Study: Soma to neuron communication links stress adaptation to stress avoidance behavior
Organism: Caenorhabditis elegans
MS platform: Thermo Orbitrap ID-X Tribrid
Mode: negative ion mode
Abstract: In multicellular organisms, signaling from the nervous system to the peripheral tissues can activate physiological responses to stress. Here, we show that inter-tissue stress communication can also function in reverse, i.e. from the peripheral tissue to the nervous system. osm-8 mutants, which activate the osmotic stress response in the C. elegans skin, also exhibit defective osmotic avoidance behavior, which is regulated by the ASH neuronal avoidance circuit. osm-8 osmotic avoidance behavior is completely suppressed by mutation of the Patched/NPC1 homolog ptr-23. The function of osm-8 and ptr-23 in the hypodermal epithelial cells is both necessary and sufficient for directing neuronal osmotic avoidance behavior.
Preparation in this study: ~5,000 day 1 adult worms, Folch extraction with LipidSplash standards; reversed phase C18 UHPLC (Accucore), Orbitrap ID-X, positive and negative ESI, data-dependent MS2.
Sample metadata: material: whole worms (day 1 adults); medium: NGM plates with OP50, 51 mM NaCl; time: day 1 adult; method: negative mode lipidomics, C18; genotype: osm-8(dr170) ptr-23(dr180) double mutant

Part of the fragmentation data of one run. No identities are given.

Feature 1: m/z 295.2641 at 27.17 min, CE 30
<peaks>
66.903[11]
125.063[11]
295.264[100]
</peaks>

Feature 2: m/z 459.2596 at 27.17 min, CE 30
<peaks>
59.014[100]
99.008[40]
246.899[36]
260.884[35]
</peaks>

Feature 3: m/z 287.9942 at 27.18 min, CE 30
<peaks>
59.014[100]
203.974[11]
227.972[11]
</peaks>

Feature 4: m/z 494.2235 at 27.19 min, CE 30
<peaks>
61.988[100]
102.083[20]
114.865[19]
450.452[21]
</peaks>

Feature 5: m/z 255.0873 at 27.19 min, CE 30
<peaks>
203.002[91]
255.084[100]
</peaks>

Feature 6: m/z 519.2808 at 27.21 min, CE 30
<peaks>
56.271[59]
59.014[94]
69.331[56]
78.296[66]
113.060[100]
150.814[69]
179.587[65]
</peaks>

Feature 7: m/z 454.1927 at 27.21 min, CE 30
<peaks>
61.988[100]
175.142[27]
185.170[32]
432.853[36]
</peaks>

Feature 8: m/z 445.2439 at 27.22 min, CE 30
<peaks>
50.029[34]
59.014[100]
99.045[41]
205.211[37]
273.996[36]
389.857[33]
</peaks>

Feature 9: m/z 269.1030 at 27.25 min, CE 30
<peaks>
259.885[100]
</peaks>

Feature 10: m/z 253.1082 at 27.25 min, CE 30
<peaks>
54.027[36]
59.014[37]
121.051[36]
209.156[100]
</peaks>

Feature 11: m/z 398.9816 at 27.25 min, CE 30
<peaks>
59.014[100]
60.688[28]
88.847[33]
93.625[33]
234.976[62]
341.076[31]
</peaks>

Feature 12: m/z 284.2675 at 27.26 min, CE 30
<peaks>
60.999[10]
72.081[9]
202.987[11]
268.758[10]
284.267[100]
</peaks>
